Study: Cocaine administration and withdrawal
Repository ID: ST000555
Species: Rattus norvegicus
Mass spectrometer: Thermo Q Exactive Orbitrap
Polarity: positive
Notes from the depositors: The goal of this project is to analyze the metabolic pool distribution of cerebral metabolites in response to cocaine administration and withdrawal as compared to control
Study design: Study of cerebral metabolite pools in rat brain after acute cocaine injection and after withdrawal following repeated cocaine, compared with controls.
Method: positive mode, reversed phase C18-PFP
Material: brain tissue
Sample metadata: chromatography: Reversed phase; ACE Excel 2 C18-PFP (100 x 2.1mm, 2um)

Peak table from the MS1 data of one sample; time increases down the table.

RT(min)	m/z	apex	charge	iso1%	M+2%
0.54	146.2	1.0e6	-	-	-
0.55	234.0	1.9e5	-	-	-
0.56	119.1	5.7e5	-	-	-
0.56	219.9	4.1e5	-	-	-
0.56	149.0	1.8e5	-	-	-
0.56	122.9	7.3e6	1	13	15
0.56	150.9	3.5e6	1	17	17
0.56	136.9	2.0e6	-	-	-
0.56	105.1	1.4e6	1	14	-
0.56	218.8	1.3e6	-	-	-
0.56	138.9	6.2e5	1	4	-
0.56	138.1	4.8e5	-	-	-
0.56	133.0	4.7e5	-	-	-
0.56	232.8	3.9e5	-	-	-
0.56	166.1	3.6e5	-	-	-
0.56	178.8	3.1e5	-	-	-
0.56	121.1	2.3e5	-	-	-
0.56	234.8	2.3e5	-	-	-
0.56	180.9	1.7e5	-	-	-
0.57	164.8	9.0e5	-	-	-
0.57	166.9	5.5e5	-	-	-
0.57	220.9	4.2e5	1	22	-
0.57	103.3	4.0e5	-	-	-
0.57	89.3	1.6e5	-	-	-
0.58	147.1	2.9e6	1	9	-
0.62	107.1	5.9e5	-	-	-
0.62	191.0	5.2e5	1	6	16
0.62	168.9	4.9e5	-	-	-
0.62	207.0	3.1e5	1	18	20
0.62	274.9	2.9e5	-	-	-
0.62	342.8	2.4e5	-	-	-
0.62	326.8	1.9e5	-	-	-
0.62	494.7	1.7e5	1	25	-
0.62	426.7	1.7e5	-	-	-
0.62	578.8	1.6e5	1	26	-
0.62	290.9	1.6e5	-	-	-
0.62	358.9	1.6e5	-	-	-
0.62	410.8	1.5e5	-	-	-
0.64	194.1	4.1e5	-	-	-
0.64	213.1	4.0e5	-	-	-
